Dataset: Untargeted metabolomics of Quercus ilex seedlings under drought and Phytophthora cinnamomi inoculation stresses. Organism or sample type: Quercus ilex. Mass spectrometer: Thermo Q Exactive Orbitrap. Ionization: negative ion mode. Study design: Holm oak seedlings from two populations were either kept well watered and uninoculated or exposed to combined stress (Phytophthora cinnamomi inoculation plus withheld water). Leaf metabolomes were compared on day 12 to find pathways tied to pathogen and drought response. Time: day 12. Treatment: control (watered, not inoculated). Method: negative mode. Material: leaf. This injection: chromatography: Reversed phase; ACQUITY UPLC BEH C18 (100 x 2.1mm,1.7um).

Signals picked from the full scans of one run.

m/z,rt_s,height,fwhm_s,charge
242.0515,29,3.3e7,2,-
129.0192,29,3.1e7,2,1
101.0242,29,2.8e7,5,1
143.0347,29,2.2e7,3,1
327.0928,29,2.2e7,2,1
177.0403,29,1.6e7,5,-
71.0137,29,1.5e7,5,-
131.0348,29,1.3e7,3,1
207.0144,29,1.3e7,4,-
182.9965,29,1.2e7,2,-
423.0804,29,1.1e7,2,1
323.0785,29,8.5e6,1,-
297.0822,29,8.4e6,2,-
371.1190,30,2.2e8,2,1
379.1047,30,8.5e7,2,-
365.0889,30,7.7e7,2,1
357.1034,30,4.7e7,1,1
533.1717,30,4.2e7,1,1
401.1294,30,3.2e7,2,1
262.0565,30,2.9e7,1,1
378.1084,30,2.3e7,2,-
517.1765,30,2.3e7,1,1
364.0928,30,2.1e7,2,-
221.0300,30,2.0e7,2,1
335.0785,30,1.9e7,3,1
609.1878,30,1.6e7,1,-
439.0742,30,1.5e7,2,-
429.1245,30,1.2e7,2,-
365.0387,30,1.1e7,1,-
365.0491,30,1.1e7,1,-
535.1510,30,9.9e6,1,-
191.0559,30,3.6e9,3,1
383.1192,30,1.9e9,2,1
391.1051,30,6.6e8,2,1
289.0328,30,2.0e8,5,1
390.1085,30,1.6e8,2,-
96.9599,30,9.8e7,2,-
459.1352,30,3.6e7,1,1
254.0516,30,1.4e7,2,1
152.9861,30,1.2e7,2,-
355.1241,30,1.0e7,3,1
369.1033,30,8.7e6,2,1
205.0351,30,7.9e7,2,-
275.0173,30,1.3e7,2,-
82.9540,30,1.1e7,2,-
397.0981,30,9.8e6,2,-
481.0619,31,2.6e7,2,1
105.0191,31,2.2e7,3,-
409.1152,31,1.3e7,2,1
337.0771,31,1.2e7,2,-
134.0174,31,1.2e7,1,1
305.0683,31,9.6e6,2,1
179.0559,31,2.8e8,5,1
163.0246,31,1.3e7,3,1
147.0297,31,1.2e7,3,-
165.0765,31,8.5e6,3,-
89.0243,31,3.5e7,2,-
149.0453,31,3.5e7,6,1
349.0941,31,1.8e7,2,1
305.0486,31,1.2e7,5,1
219.0507,31,8.6e6,15,-
333.0630,32,1.0e8,3,1
332.0666,32,2.8e7,3,-
203.0196,32,8.8e6,3,1
321.0629,32,8.6e6,2,-
115.0035,32,4.1e7,2,1
173.0089,32,1.8e7,4,1
325.0772,32,1.2e7,4,-
133.0141,32,7.1e8,5,1
317.0636,32,2.1e7,3,-
143.0347,32,1.2e7,2,-
289.0234,33,6.0e7,5,1
125.0007,33,8.9e6,2,-
96.9694,33,1.7e7,1,-
290.9811,33,1.1e7,6,1
191.0198,34,4.7e8,4,1
111.0086,34,1.6e7,4,1
275.0216,34,1.6e7,8,1
125.0007,34,8.3e6,3,-
116.9284,35,9.2e6,4,-
96.9694,35,4.7e7,3,-
96.9695,40,4.7e7,2,-
112.9855,40,4.9e8,27,1
226.9782,42,1.3e7,7,-
96.9695,42,5.6e7,2,-
96.9695,47,6.1e7,4,-
116.9284,47,1.1e7,11,-
163.0610,49,1.7e7,7,1
96.9695,51,5.4e7,3,-
116.9284,51,8.6e6,2,-
116.9284,52,8.9e6,3,-
96.9695,54,4.7e7,1,-
191.0196,54,3.9e8,4,1
111.0087,54,1.2e7,4,1
481.0619,56,1.9e7,3,1
251.0770,57,2.7e7,3,1
116.9283,57,1.0e7,3,-
128.0352,58,1.7e8,4,1
96.9695,58,5.4e7,6,-
226.0120,58,1.4e7,4,1
116.9284,58,1.1e7,4,-
112.9855,62,3.0e8,16,1
96.9695,62,5.3e7,4,-
117.0192,63,1.1e8,7,1
532.0488,65,2.4e7,4,2
96.9695,66,5.7e7,3,-
283.0069,68,1.8e7,9,1
116.9284,70,1.1e7,15,-
550.0307,72,1.5e7,3,2
169.0141,74,1.3e8,8,1
91.0036,74,9.2e6,84,-
96.9695,76,5.8e7,4,-
686.0648,77,1.4e7,3,2
96.9695,78,5.9e7,3,-
116.9284,80,1.1e7,4,-
647.2035,81,1.7e7,3,1
96.9695,84,6.6e7,8,-
116.9283,93,1.2e7,21,-
112.9855,94,3.1e8,14,1
112.9855,97,3.1e8,7,-
96.9695,97,6.8e7,6,-
466.0279,98,1.5e7,5,2
96.9695,101,6.6e7,4,-
116.9283,103,1.2e7,2,-
116.9283,105,1.2e7,2,-
112.9855,109,3.2e8,11,1
96.9695,109,7.4e7,9,-
116.9283,109,1.2e7,4,-
116.9283,111,1.3e7,3,-
96.9695,112,7.1e7,4,-
112.9855,115,3.2e8,4,-
116.9284,115,1.4e7,4,-
112.9855,118,3.0e8,4,-
96.9695,118,7.5e7,3,-
194.9463,118,1.1e7,114,-
96.9695,121,7.2e7,4,-
116.9283,124,1.3e7,2,-
96.9695,125,7.2e7,5,1
116.9283,128,1.3e7,4,-
96.9695,133,7.0e7,3,-
112.9854,137,3.0e8,4,1
116.9283,138,1.3e7,5,-
112.9854,139,2.9e8,4,-
96.9695,139,6.8e7,7,-
91.0036,142,8.9e6,24,-
112.9854,144,3.0e8,9,1
96.9695,145,6.9e7,4,-
116.9283,148,1.5e7,5,-
343.0665,149,8.4e6,10,1
116.9283,153,1.5e7,6,-
96.9695,155,6.5e7,5,-
96.9695,157,6.4e7,3,-
164.9568,157,8.9e6,127,-
112.9854,161,3.2e8,5,1
96.9695,161,6.1e7,5,-
116.9283,162,1.2e7,5,-
91.0036,163,9.2e6,87,-
96.9695,164,5.8e7,4,-
112.9854,165,3.2e8,1,1
116.9283,166,1.1e7,3,-
116.9283,168,1.2e7,8,-
527.0643,169,1.1e7,3,2
305.0665,170,2.8e7,4,1
421.1350,174,1.6e7,3,1
116.9284,176,1.1e7,6,-
593.1296,176,9.2e6,4,1
295.1031,177,1.1e7,3,1
536.0696,179,9.7e6,2,2
325.0563,181,2.5e7,3,1
116.9284,182,1.0e7,9,-
96.9695,182,4.6e7,3,-
451.1455,183,1.4e7,3,1
96.9696,186,4.1e7,2,-
301.0563,187,3.9e7,3,1
112.9855,187,2.9e8,2,1
153.0555,187,1.9e7,1,-
153.0556,191,3.3e7,4,1
112.9855,194,3.0e8,3,-
116.9284,195,8.8e6,3,-
96.9695,197,4.6e7,17,-
435.0930,200,1.3e7,3,1
751.1512,201,1.4e7,3,1
463.0882,202,1.7e7,3,1
602.0630,203,1.2e8,3,2
651.0505,204,1.1e7,3,2
112.9855,208,3.0e8,36,1
153.0192,217,1.2e7,4,1
577.1353,218,1.9e8,4,1
675.1113,218,1.3e7,5,1
96.9695,219,2.8e7,2,-
865.1981,220,2.1e7,3,1
447.1142,221,1.4e7,3,1
285.0615,221,6.4e7,3,1
603.0694,221,1.8e7,3,2
96.9695,223,3.0e7,4,-
96.9696,224,2.6e7,2,-
602.0628,226,4.8e7,3,2
161.0818,226,1.0e7,3,1
96.9694,229,2.4e7,5,-
335.0770,230,8.5e7,4,1
325.0480,230,6.9e7,4,1
116.9284,230,1.8e7,5,-
289.0715,231,1.4e9,4,1
579.1511,231,4.0e8,3,1
387.0485,231,1.1e8,4,1
403.0643,231,8.9e7,3,1
137.0241,231,1.7e7,3,1
577.1344,231,1.3e7,3,1
352.0668,231,1.0e7,3,1
287.0559,231,1.7e7,5,1
357.0587,232,2.2e7,5,1
337.0927,233,4.1e7,3,1
96.9695,234,3.0e7,2,-
405.0494,236,1.5e7,3,1
96.9695,237,3.4e7,3,-
112.9854,239,2.6e8,1,-
96.9696,241,3.1e7,1,-
96.9696,242,3.0e7,2,-
577.1347,242,1.6e7,3,1
401.1087,243,1.9e7,3,1
483.1141,243,1.0e7,3,1
323.1345,244,3.8e7,3,1
865.1981,246,9.3e6,3,1
348.1297,247,1.2e7,3,1
188.0352,247,2.2e7,3,1
112.9855,248,3.1e8,8,1
417.1038,249,2.8e7,3,1
112.9855,249,3.0e8,5,1
453.1037,250,2.3e7,4,1
285.0614,251,1.0e7,3,1
729.1455,251,1.6e7,3,1
443.1922,253,2.9e7,3,1
437.1088,255,2.9e7,3,1
112.9855,258,2.9e8,8,1
96.9695,258,3.1e7,2,-
527.0642,259,8.9e6,3,2
291.0146,260,3.4e7,5,1
96.9695,261,3.3e7,3,-
577.1353,264,6.2e7,2,1
112.9855,264,3.1e8,10,1
346.1139,264,1.2e7,2,1
401.0874,265,1.1e7,3,1
371.1344,266,2.9e7,3,1
161.0817,267,2.5e7,3,1
293.1241,268,9.5e7,3,1
385.1138,269,2.1e7,3,1
96.9695,270,3.2e7,1,-
289.0717,270,1.6e7,3,1
96.9695,270,3.4e7,3,-
437.1087,271,1.9e7,3,1
96.9695,272,3.2e7,3,-
469.0045,273,1.2e7,3,1
293.1242,274,3.3e7,3,1
449.1085,274,1.2e7,3,1
397.1347,275,1.2e7,3,1
96.9695,275,2.9e7,2,-
501.1825,275,1.6e7,3,1
861.0891,277,8.7e6,5,2
323.1345,278,3.7e7,3,1
285.1341,278,9.9e6,3,1
179.0712,279,2.4e7,3,1
785.0837,279,2.0e7,3,2
513.1718,281,9.7e6,3,1
401.1449,281,8.3e6,2,1
327.1083,285,7.7e7,3,1
937.0948,286,2.7e7,3,2
397.1347,286,9.8e6,3,1
515.1974,286,8.3e6,3,1
131.0711,289,5.3e7,1,-
96.9695,290,3.4e7,17,-
112.9855,291,3.4e8,36,1
131.0712,291,1.7e8,3,1
199.0586,291,9.2e6,3,1
375.1657,292,1.5e7,3,1
181.0869,293,2.5e7,3,1
463.0518,295,4.8e7,3,1
201.1131,295,1.9e7,3,1
431.1920,296,2.5e8,3,1
483.1634,296,1.9e7,3,1
421.1632,296,1.7e7,3,1
499.1796,297,4.0e7,3,1
163.0399,297,2.3e7,1,-
451.1241,298,9.0e6,3,1
366.1189,298,9.9e6,3,1
515.1976,300,2.7e7,3,1
441.0823,300,1.3e7,3,1
463.0515,301,1.1e7,3,1
371.0981,301,5.9e7,3,1
443.1556,302,1.7e7,3,1
431.1922,303,4.4e7,3,1
499.1795,303,1.2e7,3,1
433.2081,303,1.1e7,3,1
591.1503,304,8.3e6,3,1
461.1662,306,1.5e7,3,1
385.1138,306,2.0e7,3,1
619.0465,307,1.0e7,3,2
116.9283,307,9.3e6,12,-
435.2232,308,1.3e7,3,1
116.9283,311,9.7e6,1,-
513.1716,311,9.7e6,3,1
203.1288,312,1.1e7,3,1
387.0905,314,1.4e7,5,1
175.0246,314,1.1e7,6,1
431.1918,315,1.0e7,3,1
537.1973,316,1.1e7,3,1
477.1399,316,1.7e7,3,1
433.2076,316,1.2e7,3,1
591.1326,316,9.1e6,2,1
387.1657,316,8.4e6,3,1
116.9283,318,1.6e7,17,-
567.2076,318,9.9e6,3,1
269.1393,318,2.1e8,3,1
167.0347,318,4.6e7,1,-
337.1265,318,1.2e7,3,1
787.2661,319,1.3e7,3,1
485.1873,319,3.5e7,3,1
112.9855,319,3.8e8,24,1
167.0347,320,6.9e7,2,1
96.9695,320,3.1e7,8,-
281.0275,320,1.1e7,3,1
363.1445,321,9.0e6,4,1
189.0767,321,1.3e7,3,1
385.1138,322,2.8e7,3,1
375.1656,322,1.7e7,3,1
507.1499,322,1.9e7,3,1
621.1430,323,1.0e7,3,1
597.2184,324,1.5e7,3,1
433.2075,324,1.2e7,4,1
439.1817,325,8.3e6,3,1
615.0989,325,5.1e7,3,1
565.2284,326,2.4e7,3,1
611.2339,326,9.0e6,3,1
375.1656,327,1.7e7,3,1
96.9695,327,2.8e7,6,-
248.9602,328,2.2e7,7,1
463.1819,329,1.1e7,3,1
359.1345,330,1.6e7,3,1
433.0411,331,6.3e7,3,1
537.2182,332,3.1e7,3,1
116.9283,332,1.3e7,6,-
391.1609,333,1.4e8,3,1
497.3342,333,1.0e7,3,1
459.1483,333,4.0e7,3,1
503.1403,333,1.3e7,3,1
525.2182,334,2.7e7,3,1
377.1812,334,1.1e7,3,1
359.1344,335,1.1e7,3,1
96.9696,336,2.6e7,2,-
495.2082,336,2.3e7,3,1
439.1817,336,1.3e7,3,1
269.1394,337,3.4e7,3,1
248.9602,337,2.6e7,11,-
116.9283,337,1.4e7,3,-
96.9695,338,2.8e7,13,-
447.0568,339,3.7e7,3,1
463.0880,341,1.9e7,3,1
359.1344,341,1.7e7,3,1
441.1762,341,8.6e6,3,1
551.2129,342,1.3e7,3,1
287.0558,344,1.1e7,3,1
509.2231,344,1.7e7,4,1
477.1973,345,1.3e7,3,1
375.1655,345,9.1e6,3,1
463.0881,346,3.6e7,3,1
271.1549,346,1.5e7,3,1
583.2600,346,1.2e7,3,1
96.9694,346,2.7e7,1,-
116.9283,346,1.3e7,7,-
300.9987,346,5.6e7,3,1
116.9283,347,1.2e7,2,-
96.9695,348,2.7e7,5,-
435.1293,349,2.2e7,3,1
537.1973,349,1.0e7,3,1
553.2496,350,1.6e7,3,1
391.1607,350,1.9e7,3,1
459.1482,351,1.6e7,3,1
579.2075,351,1.3e7,3,1
345.1552,352,6.6e7,3,1
96.9695,352,2.3e7,2,-
405.1762,352,1.4e7,3,1
467.1666,352,1.1e7,3,1
355.1482,353,9.0e6,3,1
509.2233,353,6.0e7,3,1
577.2109,353,1.7e7,3,1
571.2176,354,9.3e6,4,1
545.1789,354,9.6e6,3,1
509.2025,354,1.2e8,3,1
623.1951,354,3.1e7,3,1
393.1763,354,1.5e7,3,1
137.0242,354,1.3e7,3,1
96.9694,355,2.1e7,2,-
599.1036,355,2.2e7,3,1
567.2650,355,9.0e6,3,1
433.0771,355,1.1e7,3,1
449.2028,356,5.8e7,4,1
391.1606,356,1.2e7,3,1
453.1975,358,2.7e7,3,1
377.1814,359,3.9e7,4,1
96.9695,359,2.4e7,4,-
445.1687,359,1.1e7,5,1
